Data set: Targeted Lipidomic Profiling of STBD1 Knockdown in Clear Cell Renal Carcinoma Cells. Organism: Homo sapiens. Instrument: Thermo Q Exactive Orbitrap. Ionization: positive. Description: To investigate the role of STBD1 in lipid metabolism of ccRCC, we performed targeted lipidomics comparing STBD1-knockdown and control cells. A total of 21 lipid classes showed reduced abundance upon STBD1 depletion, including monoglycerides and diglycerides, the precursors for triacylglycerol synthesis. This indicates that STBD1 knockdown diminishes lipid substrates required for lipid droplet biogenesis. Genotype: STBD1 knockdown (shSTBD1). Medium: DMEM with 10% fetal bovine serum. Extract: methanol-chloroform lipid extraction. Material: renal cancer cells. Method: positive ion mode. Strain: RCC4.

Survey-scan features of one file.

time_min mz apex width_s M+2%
10.36 724.525 2.3e6 11 -
10.38 752.559 1.9e7 8 13
10.38 562.455 5.1e6 8 -
10.38 1123.903 1.4e6 9 37
10.38 758.570 1.2e6 9 -
10.41 778.574 6.9e6 8 -
10.41 728.559 5.1e6 9 -
10.41 774.542 2.3e6 8 -
10.43 684.203 9.6e6 6 45
10.43 890.664 1.7e6 12 14
10.43 800.558 1.2e6 11 -
10.49 717.735 7.1e6 11 15
10.51 864.648 2.8e6 14 14
10.54 784.583 5.9e6 9 -
10.54 704.559 3.8e6 11 10
10.56 762.601 2.9e7 11 13
10.59 754.575 4.5e6 8 14
10.59 730.574 1.4e6 9 -
10.61 780.590 2.6e6 9 -
10.64 788.617 1.7e8 10 13
10.64 814.632 3.3e7 12 14
10.64 1576.227 3.0e6 8 56
10.64 811.665 2.2e6 10 12
10.64 1598.209 1.2e6 10 50
10.64 796.585 1.0e6 9 26
10.64 1602.242 1.0e6 6 52
10.66 770.570 1.3e6 8 -
10.66 811.100 9.8e5 12 -
10.69 522.598 1.8e8 8 7
10.69 810.599 1.6e7 18 -
10.69 836.614 3.7e6 20 -
10.69 1310.209 1.8e6 8 40
10.69 878.586 1.6e6 15 -
10.69 826.572 1.0e6 18 24
10.71 734.606 1.1e6 29 12
10.76 588.533 3.8e6 6 8
10.76 548.541 2.8e6 6 6
10.76 566.551 2.1e6 6 10
10.76 837.618 1.7e6 20 -
10.81 720.554 1.5e6 9 10
10.87 778.617 3.4e6 6 14
10.87 804.633 1.5e6 8 15
10.89 754.575 2.8e6 9 -
10.89 840.649 2.4e6 11 14
10.89 760.622 2.3e6 14 -
10.89 798.637 2.2e6 15 10
10.89 1490.909 1.5e6 8 34
10.89 1468.927 1.4e6 8 40
10.92 746.570 5.3e7 9 12
10.92 772.585 4.6e6 8 16
10.92 768.552 4.4e6 11 11
10.92 605.550 3.4e6 8 11
10.92 1492.133 2.3e6 6 46
10.94 716.559 1.0e6 9 -
10.97 1265.848 1.3e6 8 35
10.99 830.649 3.4e6 6 16
10.99 640.625 1.2e6 6 8
11.02 804.633 1.3e6 6 -
11.10 610.541 8.6e6 6 9
11.18 590.549 1.8e6 7 8
11.18 568.567 1.3e6 7 -
11.21 1156.771 4.3e6 6 24
11.21 1134.789 2.5e6 6 27
11.21 802.633 1.4e6 15 -
11.21 794.604 1.0e6 11 -
11.23 607.651 2.4e7 8 10
11.23 772.622 2.6e6 13 -
11.26 780.633 1.7e6 8 14
11.26 806.648 1.1e6 6 -
11.29 651.677 1.3e6 8 12
11.32 806.607 1.5e6 10 -
11.40 596.598 8.6e6 6 9
11.40 748.622 6.0e6 21 13
11.40 818.649 1.9e6 8 14
11.42 770.604 1.7e6 19 -
11.45 593.635 1.4e7 8 9
11.45 651.554 2.6e6 6 7
11.45 704.559 9.9e5 8 -
11.48 774.638 1.1e7 14 13
11.48 758.222 4.6e6 6 56
11.48 796.620 3.3e6 13 -
11.50 730.575 9.9e6 11 -
11.50 994.717 9.3e6 8 22
11.50 972.735 4.4e6 8 21
11.50 752.557 1.8e6 11 -
11.53 968.702 2.4e6 8 20
11.56 621.666 6.2e6 6 10
11.56 946.720 1.5e6 6 18
11.58 622.614 2.0e6 8 10
11.61 591.496 9.6e6 8 7
11.61 665.692 1.4e6 6 11
11.61 706.575 9.7e5 10 10
11.63 813.685 1.2e7 10 15
11.63 835.667 4.0e6 10 13
11.69 617.512 1.1e7 8 9
11.69 787.669 2.8e6 11 13
11.69 732.590 2.7e6 10 13
11.69 667.528 2.5e6 6 9
11.72 717.735 3.7e7 8 13
11.72 359.371 3.4e6 8 -
11.72 790.632 2.0e6 13 12
11.74 643.528 5.9e6 8 10
11.74 816.648 3.6e6 21 15
11.74 842.664 2.1e6 21 15
11.87 974.752 1.1e6 8 21
11.87 996.734 1.1e6 6 21
11.90 642.580 1.2e6 8 -
11.93 832.664 3.2e7 8 15
11.93 810.683 1.5e7 6 16
11.93 792.672 7.5e6 6 15
11.93 1642.340 2.4e6 6 67
11.93 630.619 2.1e6 6 9
11.93 635.682 1.9e6 6 13
11.93 616.565 1.4e6 6 7
11.93 648.629 1.2e6 8 -
11.93 848.638 1.2e6 8 23
11.93 576.572 1.1e6 6 -
11.95 1616.325 1.2e6 5 61
11.98 806.649 1.4e7 8 15
11.98 784.667 5.7e6 7 14
11.98 766.656 2.7e6 7 15
11.98 774.601 1.4e6 13 15
11.98 800.618 1.2e6 13 15
12.01 463.449 5.5e6 8 5
12.01 646.614 1.7e6 8 -
12.01 628.603 1.7e6 8 -
12.04 668.596 4.0e6 6 12
12.04 815.701 2.6e6 13 15
12.06 642.581 1.3e6 8 10
12.06 837.683 1.1e6 10 15
12.17 660.678 4.0e6 8 12
12.31 834.680 1.3e7 6 16
12.31 812.698 4.4e6 6 15
12.31 1136.805 2.4e6 8 24
12.31 1158.786 2.4e6 8 25
12.31 650.645 1.4e6 8 11
12.36 808.664 6.0e6 6 14
12.36 786.683 2.4e6 6 15
12.42 832.242 1.2e7 7 68
12.42 656.596 1.4e6 8 -
12.42 859.252 1.3e6 7 70
12.53 820.665 3.1e6 8 -
12.61 996.734 7.6e6 7 20
12.61 974.752 5.2e6 7 20
12.61 956.741 1.1e6 7 22
12.69 619.528 1.2e7 8 9
12.69 624.629 3.0e6 8 10
12.72 647.459 5.0e6 8 10
12.80 645.544 5.7e6 10 10
12.80 815.701 3.4e6 15 14
12.80 671.559 1.2e6 8 10
12.96 670.611 1.8e7 6 11
12.96 630.619 1.3e7 6 -
12.96 648.629 1.3e7 6 -
12.96 1318.235 2.6e6 6 49
12.96 860.695 1.8e6 6 19
12.96 692.667 1.0e6 8 14
13.01 604.603 5.4e6 8 11
13.01 644.595 4.8e6 8 9
13.01 789.804 2.2e6 103 15
13.01 828.648 1.3e6 10 14
13.04 834.680 3.3e7 8 15
13.04 812.698 2.4e7 6 15
13.04 794.687 1.1e7 6 15
13.04 622.614 5.0e6 8 10
13.04 1646.372 3.6e6 6 52
13.04 632.632 3.1e6 10 13
13.04 650.641 1.8e6 11 -
13.04 395.406 1.2e6 53 -
13.04 1456.287 1.1e6 6 51
13.04 850.655 1.0e6 8 38
13.07 802.633 1.4e6 10 15
13.17 670.611 4.1e6 8 12
13.20 906.261 1.7e7 6 80
13.20 933.271 2.1e6 8 77
13.28 565.640 1.4e7 8 9
13.33 650.645 4.1e6 6 30
13.33 672.627 4.1e6 6 13
13.39 836.696 8.8e6 7 16
13.39 814.714 4.4e6 7 15
13.39 624.630 1.9e6 7 11
13.39 646.612 1.8e6 7 -
13.56 658.612 1.8e6 7 10
13.75 647.560 3.8e6 8 10
13.83 482.955 2.5e6 7 -
13.94 980.280 1.4e7 6 91
13.94 1007.290 1.6e6 8 92
13.97 698.643 1.7e6 8 12
14.02 862.711 1.5e6 6 19
14.05 672.627 2.0e7 8 11
14.05 632.634 1.6e7 6 12
14.05 650.645 1.4e7 6 11
14.05 1322.266 3.4e6 6 49
14.05 830.664 2.4e6 8 13
14.05 694.682 9.7e5 6 13
14.36 612.645 1.0e6 8 12
14.38 652.661 3.5e6 7 11
14.38 674.643 3.2e6 8 11
14.60 1054.298 1.4e7 6 101
14.60 1081.308 1.6e6 6 98
14.91 700.659 1.2e6 7 12
14.96 533.527 1.9e6 7 6
15.07 1128.317 1.2e7 7 -
15.07 1155.328 1.2e6 7 102
15.10 747.807 2.3e6 6 15
15.40 550.592 3.1e6 7 8
15.43 1202.336 9.1e6 5 -
15.43 880.718 6.7e6 6 21
15.43 885.673 6.0e6 6 21
15.43 863.691 4.6e6 6 18
15.57 601.520 1.2e6 13 -
15.70 775.838 2.3e6 7 14
15.73 1276.356 7.4e6 6 -
15.81 575.504 1.2e6 10 -
15.83 603.535 2.3e6 11 9
15.83 601.519 2.1e6 11 -
15.83 1473.054 1.1e6 8 43
15.83 870.755 1.1e6 8 -
15.91 794.724 8.0e6 7 15
15.91 768.708 4.3e6 7 14
15.91 799.679 3.7e6 7 15
15.91 773.663 1.8e6 7 -
15.94 820.739 4.0e6 8 21
15.94 825.694 2.1e6 8 20
15.97 1350.375 3.9e6 5 -
16.00 851.710 1.5e6 11 22
16.02 846.755 2.8e6 11 23
16.05 872.771 4.0e6 8 22
16.05 369.352 2.7e6 6 -
16.05 714.619 1.5e6 6 -
16.05 719.574 1.5e6 5 -
16.05 877.726 1.4e6 10 19
16.08 922.786 4.9e6 7 -
16.08 948.802 2.7e6 7 -
16.08 603.535 2.4e6 10 -
16.08 577.519 2.0e6 8 -
16.08 896.771 2.0e6 7 -
16.08 927.741 1.5e6 7 -
16.10 808.739 2.2e6 6 18
16.13 839.710 9.9e5 6 -
16.16 803.869 1.9e7 7 19
16.16 1424.392 3.2e6 7 -
16.16 860.771 1.4e6 7 -
16.18 829.885 4.8e6 6 18
16.21 924.802 6.8e6 8 25
16.21 898.786 4.5e6 14 -
16.21 950.817 3.2e6 9 32
16.21 929.757 2.9e6 8 20
16.21 903.741 1.8e6 13 -
16.21 955.772 1.3e6 9 -
16.26 829.798 2.5e8 6 17
16.26 570.547 1.9e7 6 8
16.26 828.792 1.8e7 6 -
16.26 834.753 1.7e7 6 17
16.26 523.472 8.9e6 6 -
16.26 913.892 5.0e6 6 18
16.26 899.877 3.4e6 6 22
16.26 871.846 3.3e6 6 -
16.26 885.861 1.8e6 6 -
16.26 569.541 1.8e6 5 -
16.26 856.810 1.5e6 6 -
16.26 843.813 1.5e6 6 -
16.26 850.728 1.5e6 6 -
16.26 857.826 1.4e6 5 -
16.29 822.755 4.6e7 6 17
16.29 848.770 4.2e7 6 20
16.29 796.739 1.9e7 6 17
16.29 827.710 3.8e6 8 49
16.29 549.488 2.7e6 6 -
16.29 577.519 2.3e6 8 -
16.29 551.504 1.2e6 6 -
16.29 801.695 1.2e6 6 -
16.31 874.786 2.0e7 8 22
16.31 853.725 4.6e6 9 19
16.31 1499.412 2.9e6 5 99
16.31 699.665 2.6e6 5 12
16.31 1498.410 1.8e6 5 -
16.34 900.802 9.3e6 9 24
16.34 879.741 4.5e6 8 19
16.37 905.757 2.6e6 8 20
16.45 862.786 1.0e7 6 18
16.45 836.771 8.3e6 6 17
16.45 888.802 4.8e6 8 -
16.45 867.742 2.7e6 6 19
16.45 810.755 2.6e6 8 17
16.45 841.726 2.2e6 6 18
16.45 369.352 1.7e6 6 -
16.47 952.833 9.6e6 8 26
16.47 978.849 4.5e6 6 29
16.47 957.788 2.7e6 8 23
16.47 1573.432 1.7e6 6 -
16.47 983.804 1.2e6 8 -
16.47 893.757 1.2e6 8 19
16.50 931.773 1.9e6 14 -
16.53 831.901 1.0e7 6 -
16.53 926.817 6.2e6 13 -
16.53 914.817 1.0e6 11 -
16.53 908.810 9.8e5 8 -
16.58 876.802 1.7e8 6 20
16.58 850.786 1.4e8 6 18
16.58 902.817 6.2e7 8 22
16.58 577.519 1.5e7 6 -
16.58 881.757 1.3e7 8 18
16.58 855.741 1.1e7 8 17
16.58 603.535 6.3e6 8 -
16.58 907.773 5.1e6 9 16
16.58 960.895 2.8e6 8 23
16.58 920.863 2.3e6 8 23
16.58 946.879 2.0e6 8 -
16.58 918.849 1.9e6 8 -
16.58 1715.515 1.5e6 5 26
16.58 1740.528 1.1e6 5 65
16.58 932.865 1.0e6 8 -
16.58 502.293 1.0e6 8 -
16.58 893.836 1.0e6 8 -
16.61 824.770 5.7e7 6 17
16.61 551.503 9.6e6 6 8
16.61 829.725 4.0e6 6 17
16.61 934.879 2.1e6 8 34
16.61 1648.449 1.7e6 5 -
16.61 579.534 1.6e6 9 -
16.61 523.472 1.4e6 6 -
16.61 605.551 1.4e6 8 -
16.61 1689.498 1.3e6 5 -
16.61 549.488 1.1e6 6 -
16.61 908.862 1.1e6 6 -
16.63 369.351 4.2e6 6 -
16.63 744.665 3.2e6 5 -
16.66 928.833 7.3e6 9 27
16.66 910.822 1.8e6 6 -
16.66 933.789 1.6e6 8 23
16.66 884.807 1.5e6 6 -
16.74 864.802 1.8e7 6 20
16.74 890.817 1.7e7 8 22
16.74 980.864 6.7e6 6 24
16.74 954.849 6.6e6 8 -
16.74 838.786 6.3e6 8 18
16.74 916.833 4.5e6 8 -
16.74 869.757 3.8e6 8 18
16.74 895.773 3.6e6 8 20
16.74 808.776 2.7e6 6 16
16.74 834.791 2.0e6 8 19
16.74 1006.880 1.9e6 8 29
16.74 509.493 1.8e6 6 -
16.74 563.540 1.5e6 6 -
16.74 537.525 1.5e6 8 -
16.74 959.804 1.5e6 10 -
16.74 843.742 1.4e6 8 14
16.74 813.731 1.4e6 6 -
16.74 535.509 1.3e6 6 -
16.74 985.820 1.3e6 8 31
16.74 921.788 1.0e6 6 22
16.76 860.807 1.3e6 6 -
16.79 369.352 1.1e8 6 4
16.79 680.633 2.3e6 6 -
16.84 904.833 1.0e8 6 21
16.84 930.848 2.2e7 8 24
16.84 883.772 1.3e7 8 19
16.84 909.788 9.8e6 8 21
16.84 935.804 2.2e6 8 -
16.84 631.566 1.4e6 6 23
16.84 988.927 1.3e6 8 27
16.84 946.879 1.2e6 8 -
16.87 878.817 1.5e8 6 19
16.87 852.802 8.2e7 6 18
16.87 579.535 9.1e6 6 9
16.87 605.550 6.6e6 6 9
16.87 577.519 6.0e6 6 -
16.87 857.757 5.2e6 6 20
16.87 551.504 4.4e6 6 9
16.87 817.921 3.6e6 5 18
16.87 962.911 2.8e6 6 21
16.87 948.895 2.3e6 6 22
16.87 603.535 2.1e6 6 -
16.87 920.860 1.9e6 11 -
16.87 912.838 1.7e6 9 -
16.87 938.854 1.7e6 8 27
16.87 936.893 1.7e6 8 23
16.87 922.877 1.5e6 6 27
16.87 974.911 1.4e6 8 -
16.87 934.881 1.2e6 6 -
16.89 956.864 3.1e6 9 -
16.95 982.880 2.3e6 8 -
16.95 944.864 2.1e6 8 -
16.95 1008.895 1.7e6 8 -
16.95 772.697 1.5e6 5 -
16.95 923.804 1.4e6 6 17
16.97 836.807 1.5e7 6 19
16.97 563.540 1.4e7 6 11
16.97 892.833 1.2e7 6 20
16.97 862.823 9.1e6 6 21
16.97 918.848 7.3e6 6 -
16.97 841.762 6.3e6 6 16
16.97 866.817 5.1e6 6 18
16.97 589.556 3.6e6 6 -
16.97 867.778 3.1e6 6 19
16.97 819.780 2.3e6 6 -
16.97 897.788 1.8e6 6 20
16.97 888.838 1.2e6 8 27
16.97 845.796 9.8e5 6 -
